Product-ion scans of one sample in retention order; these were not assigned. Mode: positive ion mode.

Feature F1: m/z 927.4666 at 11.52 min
158.9654 148
226.9501 314
232.1353 90
320.8718 80
452.5190 102
494.5709 102
495.2929 210
560.4617 85
632.3876 792
633.3949 189
634.3887 168
647.3902 88
723.5004 999
724.5059 166
725.5108 155
745.4691 104
746.5095 96
791.4866 116
860.5961 181
861.5854 133
862.5889 102
881.4514 181

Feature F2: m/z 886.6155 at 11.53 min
210.1484 218
211.1541 46
226.9507 37
236.0889 60
238.1582 33
260.1262 65
278.1348 87
279.1438 42
378.1912 112
378.2325 31
395.2533 78
401.2761 34
425.2776 31
490.2805 35
505.2856 64
604.3857 40
610.4056 104
632.3879 999
633.3943 504
634.3934 153
723.4962 85
886.6152 311

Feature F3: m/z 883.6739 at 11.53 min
210.1486 200
212.1626 29
226.9503 30
232.1297 36
250.1416 47
260.1241 56
278.1330 72
363.1939 30
377.2426 35
378.1905 71
383.2378 29
395.2496 70
401.2668 46
406.2639 32
490.2911 41
505.2921 38
610.4085 57
630.3773 28
632.3899 999
633.3899 312
634.3939 83
881.5880 31

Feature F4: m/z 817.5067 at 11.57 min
163.1480 22
238.2285 49
242.9301 23
288.2297 22
299.1957 24
311.2593 28
495.2927 230
496.2892 57
536.2803 25
545.4335 27
666.9392 26
683.2960 22
743.7354 28
749.5195 999
750.5198 490
751.5230 108
753.5355 24
754.1202 27
771.5046 50
772.4845 49
773.5096 27
817.5067 28

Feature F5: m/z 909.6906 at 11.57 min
180.1013 41
210.1119 37
210.1493 999
211.1532 211
212.1531 49
226.9517 144
349.6872 39
362.9288 91
401.2651 210
402.2703 49
430.9293 36
466.2968 44
498.9018 42
566.9112 38
610.4064 194
611.4077 141
612.4058 114
655.4689 49
770.8497 57
838.4764 44
864.5959 39
906.5957 41

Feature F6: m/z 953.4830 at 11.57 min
158.9588 92
226.9497 102
278.1327 148
299.1955 133
395.2544 132
480.5193 96
495.2941 166
535.2801 105
632.3878 999
633.3939 471
634.3959 160
749.5168 796
750.5185 271
771.5067 94
772.4982 129
886.6127 574
887.6143 342
888.6360 119
889.6036 136
907.4692 145
908.4581 160
909.4961 95

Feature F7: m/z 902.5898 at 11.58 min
158.9638 96
210.1489 119
226.9528 247
284.1240 102
394.1495 114
394.1841 81
428.1962 81
521.2635 104
522.2701 94
522.6037 87
592.4894 81
648.3608 999
649.3691 364
650.3652 181
749.5148 188
750.5157 94
750.5553 118
837.4704 156
899.4571 96
900.6152 107
900.7051 89
902.5864 297

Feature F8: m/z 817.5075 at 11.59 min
109.1018 23
184.0757 20
226.9526 31
237.2258 24
259.0839 28
299.0728 38
335.2383 22
473.3044 33
495.2948 176
496.2978 67
535.2876 30
684.6691 23
748.4638 23
749.5165 999
750.5173 462
751.5236 167
752.5182 46
753.5181 32
771.4919 41
772.4932 23
815.6595 33
817.4957 47

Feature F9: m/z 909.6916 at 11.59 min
210.1491 999
211.1503 147
223.0893 34
226.9510 317
227.9461 35
238.1421 47
294.9330 48
328.1663 32
364.9224 33
401.2638 277
402.2668 48
429.2587 33
430.9056 52
431.9254 35
486.7232 32
596.2489 33
610.4029 280
611.4083 97
634.8848 44
702.8734 35
770.8366 47
905.6044 75

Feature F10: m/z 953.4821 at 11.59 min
210.1474 73
211.1601 76
226.9495 185
260.1271 119
312.0613 76
395.2471 115
480.5180 97
495.2950 138
517.2725 76
535.2865 75
559.3723 92
614.3810 107
632.3865 999
633.3914 593
634.3941 270
749.5189 940
750.5215 274
751.5220 227
886.6119 580
887.6136 539
888.6171 146
907.4692 334

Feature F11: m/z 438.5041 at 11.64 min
146.1219 37
186.2239 39
242.2795 39
243.2905 73
301.1407 37
370.1433 47
436.3945 43
438.5034 999

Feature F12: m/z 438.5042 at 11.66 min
158.9629 52
214.2505 105
265.1433 57
268.3191 69
270.3344 54
301.1720 54
301.9389 55
438.5035 999

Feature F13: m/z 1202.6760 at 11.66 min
90.9795 31
210.1493 180
211.1502 50
226.9502 61
362.9276 48
430.9109 39
453.3616 34
498.8900 33
590.4570 32
593.2748 999
593.3762 33
594.2782 401
595.2778 125
596.2833 32
607.2928 30
610.4088 37
749.5261 28
750.5311 45
900.4253 27
956.1963 33
1018.6234 26
1202.6749 58

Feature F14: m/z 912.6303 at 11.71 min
196.0958 108
210.1477 511
211.1571 117
226.9516 390
234.1518 163
250.1420 106
256.1554 125
278.1331 106
294.9446 108
362.9138 117
378.1902 209
395.2533 130
430.9130 187
498.9220 106
611.4236 103
632.3852 999
633.3928 464
634.3994 200
659.4752 121
749.4950 141
749.5396 128
912.6281 660

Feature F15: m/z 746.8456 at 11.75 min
153.1250 52
200.9568 116
217.2008 50
226.9489 77
227.9700 52
263.1304 49
311.1230 52
312.2509 53
319.2213 70
341.2447 56
430.9167 68
446.8867 50
448.1583 50
495.2922 270
496.2971 93
581.0667 57
709.3773 999
710.3778 311
711.3835 93
727.3567 49
744.8321 54
746.8419 249

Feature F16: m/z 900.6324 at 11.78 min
178.0871 102
220.1675 100
226.9508 339
338.1585 98
346.3149 102
362.9262 139
390.2943 96
392.2066 141
490.3478 278
566.8953 125
566.9332 102
600.6350 106
617.4566 110
634.8786 102
646.4026 999
646.4649 123
647.4105 456
648.4205 149
649.3867 137
702.8604 186
770.8472 114
837.4728 118

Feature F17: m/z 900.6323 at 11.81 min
224.1627 115
226.9512 277
227.9519 67
262.1434 82
278.1302 131
392.1992 68
430.9172 77
490.3536 79
498.9093 77
501.2998 91
519.3030 72
634.8698 76
646.3999 999
647.4042 486
648.4099 151
745.5314 70
764.9094 65
837.4811 122
838.4786 110
897.5776 89
898.6381 67
900.6260 365

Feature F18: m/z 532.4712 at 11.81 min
158.9658 173
159.9702 48
209.1201 51
222.1863 71
226.9512 389
254.2793 52
257.1912 50
276.1566 68
284.2958 68
342.7869 51
362.9206 64
401.3807 50
461.4089 60
463.3734 56
471.1042 51
493.3492 50
521.7882 51
529.4669 52
529.5604 65
530.4377 69
530.5235 442
532.4692 999

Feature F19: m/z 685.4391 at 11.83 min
685.4355 999

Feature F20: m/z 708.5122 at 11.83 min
226.9514 62
245.2304 67
383.1440 102
422.6576 59
439.2007 360
440.2075 91
441.2121 54
468.3651 57
495.2649 999
496.2684 329
551.3257 566
552.3320 161
607.3877 165
608.3940 57
619.4714 70
663.4520 693
664.4535 322
665.4678 60
666.4639 62
705.1327 83
706.4766 66
708.5082 662

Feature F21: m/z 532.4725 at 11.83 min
106.8928 74
114.0886 63
158.9628 81
179.1748 56
204.0937 96
226.9492 414
227.9613 59
238.2555 69
259.9174 79
260.9267 64
284.2953 69
300.8977 61
329.0066 59
362.9305 58
369.1774 91
430.9134 69
529.3784 50
530.3663 102
530.5366 220
532.4681 999

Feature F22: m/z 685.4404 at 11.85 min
685.4349 999

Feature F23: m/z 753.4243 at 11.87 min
158.9620 72
274.2542 62
313.2393 47
495.2818 106
496.3008 54
684.9638 52
685.4324 999
686.4341 380
686.5222 57
687.4370 157
694.3550 50
709.3770 258
710.3856 254
711.3755 377
712.3812 178
713.3792 77
749.5132 145
750.5168 106
750.7883 48
751.4109 51
751.5367 193
753.4208 101

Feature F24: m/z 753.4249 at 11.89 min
226.9484 92
254.2851 36
294.9438 33
423.2704 35
496.2786 39
601.2536 37
653.3136 38
685.4335 999
686.4352 301
687.4417 183
688.4380 60
693.3447 40
709.3784 279
710.3828 202
711.3757 213
712.3823 99
713.3740 67
714.3221 36
749.5145 119
750.5219 50
751.5203 64
753.4214 70

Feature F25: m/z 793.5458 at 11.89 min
97.0278 55
118.0551 53
127.0459 55
130.1583 265
133.0791 64
136.1118 176
137.1310 59
177.1213 61
185.0366 64
226.9516 90
298.9325 60
321.2329 112
331.3059 52
495.2908 655
496.2987 140
519.4257 51
535.4186 51
592.8050 50
621.4689 54
685.4289 109
725.5081 51
793.5381 999

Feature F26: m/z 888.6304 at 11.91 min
100.1183 71
158.9646 118
210.1468 147
211.1510 97
226.9505 275
227.9629 121
232.1286 141
260.1253 215
278.1332 188
379.2435 92
395.2471 88
479.2967 361
505.2898 136
606.3997 124
607.3927 130
632.3847 999
633.3856 459
634.3926 75
685.4151 100
733.4951 143
886.6006 334
888.6235 937

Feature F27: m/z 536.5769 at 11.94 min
123.1164 114
138.1257 81
216.9128 103
241.2722 85
266.2807 107
284.2909 141
420.0296 103
453.7733 99
493.5340 92
499.0008 99
499.2869 114
522.5651 85
532.8613 90
533.3116 101
533.5001 105
533.5689 81
533.8403 202
534.3693 105
534.4825 110
534.5119 229
534.5490 164
536.5743 999

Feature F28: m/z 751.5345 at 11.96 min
216.9223 63
226.9516 137
259.9194 66
312.2580 84
315.0567 80
447.9035 84
535.3707 100
685.3248 65
685.4353 344
686.4411 217
693.3461 180
695.3386 68
702.8588 80
709.3787 999
710.3824 372
711.3810 555
712.3816 187
712.5056 63
713.3879 125
748.8414 72
749.5120 164
751.5290 751

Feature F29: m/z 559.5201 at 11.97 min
158.9573 75
226.9488 159
231.9236 71
263.1756 110
303.1945 68
312.8773 75
327.3373 73
331.8471 66
356.2711 90
370.3486 73
373.3460 69
516.5125 95
518.5336 71
529.3304 95
556.3397 66
557.4517 68
557.5391 82
559.5158 999

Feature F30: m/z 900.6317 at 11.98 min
158.9678 118
226.9521 198
235.1293 118
264.1554 93
278.1351 76
279.1352 99
378.1838 94
395.2505 70
430.9131 88
632.3880 999
633.3920 347
634.4056 99
644.4248 85
646.4047 149
647.4070 93
685.4324 118
702.8605 78
760.8135 74
837.4747 93
838.4923 97
898.6522 441
900.6260 468

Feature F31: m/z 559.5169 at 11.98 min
158.9677 72
198.2312 65
216.0617 65
218.9176 62
226.2487 64
226.9554 61
268.2994 75
289.1797 70
352.8891 67
356.2151 85
357.1642 70
420.9045 67
489.3047 82
495.2617 65
514.9830 64
516.4971 61
517.5177 61
540.0273 64
544.1603 85
556.5286 69
557.4476 70
559.5184 999

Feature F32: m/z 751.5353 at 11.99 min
140.9593 89
226.9545 211
270.2849 91
298.9302 104
314.2665 84
364.9304 85
495.2883 98
631.4155 91
685.4333 432
686.4336 334
687.4605 118
693.3586 102
709.3813 999
710.3818 570
711.3787 354
712.3807 187
713.3925 105
746.8605 87
747.8544 120
748.8589 111
749.5147 314
751.5319 503

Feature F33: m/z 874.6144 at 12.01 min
158.9657 162
168.0968 110
226.9513 357
250.1474 118
278.1429 95
362.9269 344
363.1921 110
378.1931 101
430.9125 241
471.1031 128
498.9025 192
505.2856 131
566.8927 167
618.3756 729
619.3760 442
632.3842 999
633.3912 253
634.4106 97
702.8682 100
793.5523 115
870.6411 95
874.6137 890

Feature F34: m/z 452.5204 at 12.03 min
187.0367 52
214.2498 47
217.1105 63
217.9236 54
226.2549 51
226.9636 51
228.2592 54
245.0006 55
245.9548 71
249.9160 71
258.2787 62
259.0332 75
261.0296 110
320.8712 59
381.2901 63
382.3107 58
387.1476 56
412.1960 58
449.4798 81
450.2011 54
450.4799 54
452.5196 999

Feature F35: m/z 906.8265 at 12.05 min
210.1457 89
225.1686 109
226.9511 999
227.9607 141
228.9642 114
243.9426 107
294.9373 270
362.9230 207
396.4273 109
430.8634 86
430.9144 261
498.8963 258
566.8914 251
583.2462 86
634.8784 351
702.5626 99
702.8585 261
770.8516 390
837.4774 194
838.8491 134
903.7028 91
906.8347 112

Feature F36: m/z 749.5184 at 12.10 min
90.9585 80
158.9652 110
226.9569 84
306.9111 80
313.2793 96
430.9161 104
465.3728 88
488.3849 96
494.5045 84
495.2778 146
495.3591 84
496.2986 118
496.3962 142
524.8169 94
685.4306 228
709.3786 999
710.3823 256
711.3815 410
712.3778 172
746.9788 84
747.8560 244
749.5105 252

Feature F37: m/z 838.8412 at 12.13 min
135.0002 50
145.0983 58
157.0960 54
158.9646 100
177.1351 53
180.0983 54
226.9514 999
329.0322 60
362.9277 114
363.9383 53
430.9120 146
483.3831 61
494.5749 53
498.9052 89
501.3434 58
552.9471 54
566.8871 314
581.2415 98
658.2747 62
702.8649 338
770.8630 63
835.7073 85

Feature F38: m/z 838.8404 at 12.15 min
132.9888 80
158.9688 101
179.1113 109
206.0976 109
226.9517 999
227.9530 90
294.9386 121
319.1646 86
362.9272 180
380.2112 96
430.9133 250
496.2625 94
498.9006 148
566.8882 168
567.8894 84
568.9054 86
634.8727 98
702.8584 195
703.9149 100
704.8762 129
770.8429 113
770.8812 140

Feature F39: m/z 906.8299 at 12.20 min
48.0694 72
158.9643 235
159.9669 124
226.9517 999
227.9527 104
294.9378 76
298.9305 73
338.9113 72
362.9321 192
493.3121 80
634.8821 125
695.4090 82
702.8658 91
744.4684 74
770.8568 177
837.4747 134
838.4718 77
838.8213 74
839.4883 89
904.5461 90
904.6631 270
906.8397 96

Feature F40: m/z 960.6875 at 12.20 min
156.1373 113
165.0807 90
210.1523 108
226.9526 457
260.1180 93
278.1348 93
325.2171 95
395.2458 97
420.9253 99
422.8221 95
424.2516 93
430.9169 115
474.3901 97
495.2798 104
505.2969 122
632.3857 999
633.3932 348
634.3919 93
679.5191 93
896.6480 95
958.7821 95
960.6924 307

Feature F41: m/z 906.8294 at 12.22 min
158.9633 218
226.9510 999
262.1345 135
294.9383 137
362.9259 260
379.9250 130
430.9061 187
448.9182 115
566.8934 276
608.2507 108
634.8729 580
635.8801 130
702.8624 434
770.8443 370
802.6878 112
837.4799 192
838.8426 256
839.4761 128
840.4965 115
902.6867 137
904.5928 172
904.6670 247

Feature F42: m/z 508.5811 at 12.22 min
111.0985 61
209.1092 69
218.9178 61
226.9539 102
240.2666 56
251.2140 58
252.1661 62
256.2649 44
256.3026 53
285.3043 58
302.9702 58
305.0558 81
311.2819 56
430.9023 68
439.1440 58
464.5166 50
465.5237 56
493.5182 53
505.5780 59
506.5182 84
506.5484 47
508.5791 999

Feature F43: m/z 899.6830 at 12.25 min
210.1478 90
226.9515 189
232.1307 75
239.1545 75
362.9256 105
390.2971 72
391.2972 108
431.9214 75
488.8700 64
490.3463 443
565.2438 64
566.8801 62
617.4462 65
619.3798 65
632.3879 459
633.3976 136
744.5468 78
745.5507 108
837.4821 66
896.6069 118
897.5650 118
899.6812 999

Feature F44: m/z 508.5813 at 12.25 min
226.9506 96
251.1607 72
284.3372 82
285.2979 56
362.9416 75
380.3795 58
439.1378 50
440.1528 75
441.2935 66
448.7628 58
464.5223 56
466.5401 66
471.1062 85
494.4925 66
505.3371 61
506.5042 66
506.5170 42
506.5307 46
508.5799 999

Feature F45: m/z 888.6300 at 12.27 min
158.9647 149
210.1482 144
226.9531 411
234.1514 101
250.1387 132
260.1341 86
362.9279 95
363.1839 97
430.9171 185
505.2841 165
566.8973 98
583.8677 116
606.4068 84
631.3671 100
632.3903 999
632.7463 81
633.3883 525
634.3933 146
797.9192 81
884.6622 120
886.6230 77
888.6281 355

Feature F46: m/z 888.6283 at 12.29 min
114.0523 120
158.9633 280
226.9495 480
260.1285 122
296.2032 97
362.9313 179
363.1805 137
430.9143 225
506.2832 139
522.5926 162
566.8831 107
583.8759 130
607.4484 105
632.3861 999
633.3879 212
634.3887 174
634.8760 114
885.5602 112
885.6710 105
886.5666 141
886.6248 112
888.6255 467

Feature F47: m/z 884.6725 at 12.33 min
210.1458 74
226.9514 152
243.9449 39
268.1469 37
278.1328 46
362.9254 39
364.1962 35
377.2502 45
378.1865 58
395.2507 136
430.9169 65
475.3336 49
505.2886 50
583.8935 36
630.3532 37
632.3891 999
633.3887 273
684.8454 36
881.6783 43
882.5605 44
882.6625 61
884.6620 157

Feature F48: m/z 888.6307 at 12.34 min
158.9656 22
210.1523 53
226.9530 63
234.1470 43
236.0907 21
250.1472 30
260.1272 75
278.1385 43
363.1900 37
378.1912 50
395.2533 27
430.9113 23
505.2917 49
614.3815 21
632.3898 999
633.3934 323
634.3947 101
885.6680 26
888.6317 487

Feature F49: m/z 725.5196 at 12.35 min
135.0423 47
161.1310 47
185.0363 46
211.2101 45
226.9512 92
298.9173 46
313.2811 47
402.9352 43
431.1841 42
457.3075 42
465.4429 43
469.2785 57
497.3127 101
498.3243 115
659.5137 44
685.4388 999
686.4401 359
687.4387 61
722.4615 55
722.6411 56
723.5915 56
725.5175 818

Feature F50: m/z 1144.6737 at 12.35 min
210.1493 106
211.1510 68
226.9559 55
241.0729 26
338.2015 21
362.9274 45
401.2619 30
430.9133 61
439.0514 20
498.9046 36
533.1359 20
535.2725 999
536.2750 407
537.2759 70
538.2789 43
702.8550 32
726.5391 21
747.5087 22
1052.7180 20

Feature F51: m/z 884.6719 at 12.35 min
210.1499 30
250.1423 32
260.1243 39
268.1509 21
278.1380 52
363.1900 29
378.1880 47
395.2502 53
505.2903 61
632.3909 999
633.3930 229
634.3981 27

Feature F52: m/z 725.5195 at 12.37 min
127.0438 48
178.0056 46
185.0404 40
216.9261 36
226.9480 36
243.0821 37
313.2756 50
397.3136 42
451.9009 36
456.8503 41
457.5584 45
469.2802 75
470.2818 62
475.3286 49
497.3143 130
569.3932 39
654.9211 45
685.4372 754
686.4393 386
687.4503 126
722.4686 49
725.5165 999

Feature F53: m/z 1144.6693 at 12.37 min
196.1272 36
210.1447 218
226.9502 72
283.8844 34
362.9315 50
363.7042 41
430.9197 50
462.2834 47
469.9104 37
498.8983 51
535.2720 999
536.2713 343
537.2722 107
557.1779 34
566.9077 67
611.4316 36
725.5438 52
745.8060 35
811.4642 36
839.5026 35
1055.1469 44
1110.7935 34

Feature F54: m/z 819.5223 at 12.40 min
158.9625 30
203.0506 22
299.0722 27
475.3174 39
495.2911 64
496.2937 37
497.3045 45
498.3039 26
498.9000 21
537.2908 21
750.4800 26
751.5338 999
752.1166 21
752.5347 283
753.5377 170
754.5362 29
773.5154 44
774.5314 27
775.5155 21
816.6588 20
819.5121 27

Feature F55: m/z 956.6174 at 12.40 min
226.9556 144
251.1451 63
260.1335 57
328.2060 50
362.9266 59
495.2928 90
497.3099 81
535.2761 52
537.2924 71
616.3838 51
632.3878 999
633.3922 234
634.4031 164
751.5284 421
752.5341 172
753.5396 206
773.5222 73
888.6320 466
889.6310 181
890.6267 90
909.4823 108
910.4788 68

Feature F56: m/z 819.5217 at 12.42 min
158.9650 23
226.9543 35
241.0665 22
252.8756 21
260.0854 22
333.2299 22
353.2711 32
451.9377 21
467.5305 23
495.2912 180
496.3005 42
497.3086 128
724.1405 23
751.0691 21
751.5331 999
752.1222 22
752.5389 473
753.5352 70
754.5436 21
773.5137 25
774.5373 47
819.5177 25

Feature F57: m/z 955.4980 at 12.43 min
226.9517 278
299.0728 148
466.5455 174
496.2953 168
497.3038 131
535.2955 134
537.2952 216
538.3009 121
632.3865 991
633.3867 475
751.5319 999
752.4661 129
752.5376 475
753.5342 193
773.5166 165
774.5179 199
888.6291 583
889.6252 265
890.6458 159
909.4889 308
910.4821 157
955.4886 148

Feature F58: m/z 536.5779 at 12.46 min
133.0004 81
142.1668 68
207.9218 70
226.9461 48
262.2694 65
265.9628 52
268.2923 62
270.3159 51
280.3100 57
284.2939 337
285.3004 60
294.9413 64
362.9230 75
397.1457 60
398.7656 65
423.0219 64
509.2983 64
520.6119 59
521.5465 64
533.5705 62
534.5573 135
536.5763 999

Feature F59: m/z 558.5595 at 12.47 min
158.9600 64
212.1185 63
218.9204 71
226.9492 43
276.9446 87
286.8152 68
297.1535 71
379.8622 83
492.9828 71
493.3409 76
516.5193 66
517.5173 68
527.3409 64
554.8859 64
555.3783 82
556.3543 64
556.5327 71
556.5938 64
558.5555 999

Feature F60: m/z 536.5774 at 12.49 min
158.9724 52
226.9493 54
240.2660 44
250.2522 45
280.2965 40
284.2961 197
285.2933 40
298.9676 52
325.8160 38
367.7870 46
469.4169 46
482.5357 38
492.5496 42
504.7939 48
533.3171 57
533.4093 48
533.5679 70
533.8083 41
533.8385 73
534.3683 42
534.5527 76
536.5745 999

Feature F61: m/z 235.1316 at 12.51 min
105.0769 108
135.0480 168
169.0229 75
174.0853 89
209.8650 48
212.9095 79
213.9009 60
222.8888 69
233.1305 63
235.1303 999

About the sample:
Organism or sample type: Cyanobacteria
MS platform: maXis
Preparation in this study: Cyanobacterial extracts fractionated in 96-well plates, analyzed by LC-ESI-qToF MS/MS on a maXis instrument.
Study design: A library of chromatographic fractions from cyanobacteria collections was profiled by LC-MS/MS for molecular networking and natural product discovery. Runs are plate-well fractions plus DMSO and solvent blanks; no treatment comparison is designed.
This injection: method: LC-ESI-qToF MS/MS, maXis
Study: Cyanobacteria
